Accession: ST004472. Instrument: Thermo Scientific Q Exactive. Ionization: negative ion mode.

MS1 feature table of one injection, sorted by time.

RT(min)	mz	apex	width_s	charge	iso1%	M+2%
7.83	328.982	1.4e5	10	-	-	-
7.83	278.476	1.3e5	43	-	-	-
7.83	837.671	1.3e5	10	-	-	-
7.84	436.487	6.6e5	43	-	-	-
7.84	305.066	2.6e5	31	-	-	-
7.84	274.482	2.6e5	43	-	-	-
7.84	835.341	2.1e5	6	-	-	-
7.84	766.003	2.0e5	16	-	-	-
7.84	430.315	1.2e5	8	-	-	-
7.84	551.993	3.9e5	42	1	23	-
7.84	244.038	3.7e5	8	1	15	31
7.85	500.321	6.1e5	38	-	-	-
7.85	128.035	4.6e5	41	-	-	-
7.85	276.479	3.8e5	44	-	-	-
7.85	731.998	2.5e5	11	-	-	-
7.85	786.333	1.8e5	3	-	-	-
7.85	587.994	1.7e5	29	-	-	-
7.85	694.334	1.7e5	2	-	-	-
7.85	767.999	1.6e5	10	-	-	-
7.85	249.977	1.2e5	42	-	-	-
7.85	501.652	2.9e5	31	-	-	-
7.85	425.656	2.1e5	33	-	-	-
7.86	410.651	2.0e5	39	-	-	-
7.86	585.996	1.2e5	4	-	-	-
7.86	326.487	3.0e5	42	-	-	-
7.86	483.319	1.3e5	37	-	-	-
7.86	871.342	1.1e5	10	-	-	-
7.88	141.030	1.3e5	7	-	-	-
7.88	70.965	1.2e5	12	-	-	-
7.88	143.028	1.2e5	7	-	-	-
7.90	137.024	1.4e5	9	-	-	-
7.90	144.066	1.9e5	10	-	-	-
7.91	79.957	1.4e5	30	-	-	-
7.93	152.002	4.2e5	9	-	-	-
7.93	93.034	1.6e5	9	-	-	-
7.93	126.987	1.1e5	7	-	-	-
7.94	162.023	1.2e5	8	-	-	-
7.95	256.039	3.5e5	7	1	10	-
7.95	198.954	2.6e5	6	-	-	-
7.95	258.920	1.5e5	6	-	-	-
7.95	144.030	1.2e5	41	-	-	-
7.96	216.981	9.2e5	8	-	-	-
7.96	326.110	4.1e5	10	1	14	-
7.96	330.918	2.5e5	4	1	27	44
7.96	96.922	2.0e5	53	-	-	-
7.96	282.007	1.3e5	9	-	-	-
7.96	231.992	5.0e5	8	-	-	-
7.96	130.889	4.5e5	9	1	12	-
7.96	128.892	4.1e5	9	1	15	-
7.96	148.007	2.0e5	6	-	-	-
7.97	208.934	5.3e5	5	-	-	-
7.97	312.908	1.1e5	5	-	-	-
7.98	132.886	1.8e5	9	-	-	-
7.98	130.957	1.4e5	60	-	-	-
7.98	190.037	6.6e5	16	1	10	-
7.98	140.986	4.0e5	7	-	-	-
7.98	210.931	2.0e5	5	-	-	-
7.98	250.038	1.8e5	11	-	-	-
7.98	167.989	1.7e5	13	-	-	-
7.98	108.902	1.3e5	16	-	-	-
7.98	220.970	1.1e5	10	-	-	-
7.99	325.159	6.9e5	9	1	10	-
7.99	319.139	5.9e5	9	-	-	-
7.99	168.066	5.1e5	10	-	-	-
7.99	411.107	3.4e5	11	-	-	-
7.99	261.087	3.1e5	7	1	16	-
7.99	322.149	1.9e5	9	1	26	-
7.99	99.008	1.6e5	5	-	-	-
7.99	195.088	1.6e5	10	-	-	-
7.99	413.104	1.3e5	10	-	-	-
7.99	150.056	2.5e5	16	-	-	-
7.99	214.072	1.4e5	8	-	-	-
7.99	137.986	1.3e5	11	-	-	-
7.99	195.010	1.3e5	13	-	-	-
8.00	162.042	6.0e5	8	1	7	-
8.01	235.072	7.2e5	7	1	12	-
8.01	230.996	1.9e5	9	-	-	-
8.01	325.107	1.7e5	8	-	-	-
8.01	355.116	1.3e5	9	-	-	-
8.01	166.050	1.1e5	23	-	-	-
8.01	191.082	8.0e5	7	1	12	-
8.01	159.905	1.9e5	11	-	-	-
8.01	114.031	1.6e5	17	-	-	-
8.01	134.008	1.3e5	13	-	-	-
8.02	94.965	2.1e5	9	-	-	-
8.02	273.066	3.9e5	32	1	11	-
8.02	361.136	1.6e5	9	-	-	-
8.02	267.117	1.5e5	8	-	-	-
8.02	145.050	1.1e5	24	-	-	-
8.03	193.013	3.8e5	14	-	-	-
8.03	309.042	2.3e5	30	-	-	-
8.03	118.969	1.6e5	40	-	-	-
8.03	133.016	1.1e5	13	-	-	-
8.03	261.097	1.1e5	8	-	-	-
8.05	128.999	3.4e5	19	-	-	-
8.05	130.996	2.3e5	21	-	-	-
8.05	276.977	1.9e5	9	-	-	-
8.06	116.972	4.3e5	42	-	-	-
8.06	322.076	3.4e5	8	1	12	-
8.06	274.002	2.3e5	11	-	-	-
8.06	321.112	2.2e5	8	1	15	-
8.06	225.010	1.4e5	8	-	-	-
8.06	341.032	1.4e5	13	-	-	-
8.06	189.033	5.6e5	9	-	-	-
8.06	191.019	4.5e5	14	1	8	-
8.06	110.975	3.9e5	18	-	-	-
8.06	297.031	2.9e5	9	1	14	32
8.06	227.067	2.8e5	12	-	-	-
8.06	223.028	2.7e5	25	-	-	-
8.06	293.077	2.5e5	8	1	14	-
8.06	305.056	2.4e5	13	-	-	-
8.06	85.029	2.4e5	24	-	-	-
8.06	155.046	1.3e5	10	-	-	-
8.06	205.050	1.2e5	11	-	-	-
8.06	118.041	1.1e5	41	-	-	-
8.07	80.965	6.2e5	23	-	-	-
8.07	192.030	2.2e5	14	-	-	-
8.07	105.989	5.8e5	46	-	-	-
8.07	173.004	4.8e5	18	-	-	-
8.07	115.040	4.4e5	49	-	-	-
8.07	294.032	4.0e5	16	1	10	-
8.07	227.999	3.5e5	18	-	-	-
8.07	148.040	2.0e5	17	-	-	-
8.07	228.009	1.6e5	17	-	-	-
8.08	233.016	6.6e5	18	-	-	-
8.08	170.023	4.1e5	9	1	8	34
8.08	175.001	1.7e5	20	-	-	-
8.08	111.008	1.6e5	24	-	-	-
8.08	194.045	3.7e5	17	-	-	-
8.08	329.152	2.3e5	11	-	-	-
8.08	235.013	2.2e5	20	-	-	-
8.08	96.969	2.1e5	45	-	-	-
8.08	186.924	1.9e5	11	-	-	-
8.08	135.894	1.5e5	23	-	-	-
8.09	71.013	2.7e5	27	-	-	-
8.09	148.015	2.3e5	18	-	-	-
8.09	230.006	1.5e5	14	-	-	-
8.09	112.988	1.5e5	18	-	-	-
8.09	246.056	1.4e5	21	-	-	-
8.09	73.029	8.1e5	50	-	-	-
8.09	224.067	3.8e5	17	-	-	-
8.09	296.028	1.5e5	15	-	-	-
8.09	213.051	1.2e5	16	-	-	-
8.09	229.996	1.1e5	14	-	-	-
8.09	124.988	1.1e5	19	-	-	-
8.10	173.009	4.2e5	21	-	-	-
8.10	197.042	2.9e5	12	-	-	-
8.11	226.012	4.5e5	20	-	-	-
8.11	225.025	2.4e5	27	-	-	-
8.11	215.005	1.9e5	18	-	-	-
8.11	220.032	1.2e5	14	-	-	-
8.11	258.055	8.6e5	17	1	12	5
8.12	101.060	3.2e5	45	-	-	-
8.12	164.836	3.9e5	22	-	-	-
8.12	155.865	1.2e5	18	-	-	-
8.14	136.891	4.2e5	21	-	-	-
8.15	153.868	1.3e5	23	-	-	-
8.17	114.019	1.4e5	15	-	-	-
8.18	94.980	4.1e5	46	-	-	-
8.22	243.134	1.3e5	10	-	-	-
8.22	249.097	6.3e5	11	1	14	-
8.22	252.108	1.4e5	12	1	24	-
8.23	255.118	4.8e5	11	-	-	-
8.25	288.018	1.9e5	17	-	-	-
8.25	186.103	3.2e5	222	-	-	-
8.25	632.300	2.6e5	11	1	33	-
8.25	236.004	2.2e5	31	-	-	-
8.25	321.051	1.3e5	26	-	-	-
8.27	199.805	7.5e5	27	-	-	-
8.29	111.020	3.2e5	20	1	6	-
8.31	155.009	4.4e5	15	1	7	-
8.32	162.042	7.1e5	23	-	-	-
8.32	201.802	1.5e5	29	-	-	-
8.33	130.051	4.1e5	12	-	-	-
8.33	88.997	1.1e5	4	-	-	-
8.34	138.019	4.2e5	45	-	-	-
8.34	89.052	1.4e5	5	-	-	-
8.35	156.018	1.4e5	36	-	-	-
8.37	103.006	1.2e5	2	-	-	-
8.37	276.066	1.2e5	10	-	-	-
8.38	263.113	1.9e5	9	1	16	-
8.38	269.133	1.9e5	10	-	-	-
8.41	83.025	4.6e5	86	-	-	-
8.41	106.041	1.4e5	1	-	-	-
8.43	103.074	2.1e5	3	-	-	-
8.43	250.047	1.4e5	35	-	-	-
8.44	127.001	1.8e5	38	-	-	-
8.44	176.002	3.2e5	13	1	8	-
8.46	88.998	2.7e5	3	-	-	-
8.46	103.007	2.3e5	3	-	-	-
8.46	164.006	1.3e5	2	-	-	-
8.47	143.107	2.9e5	43	-	-	-
8.47	187.041	1.3e5	10	-	-	-
8.48	104.043	7.9e5	12	-	-	-
8.49	185.043	1.9e5	12	1	22	-
8.49	171.027	1.2e5	17	-	-	-
8.49	201.057	1.6e5	10	-	-	-
8.51	105.044	1.1e5	12	-	-	-
8.53	89.052	2.2e5	4	-	-	-
8.53	103.074	1.7e5	4	-	-	-
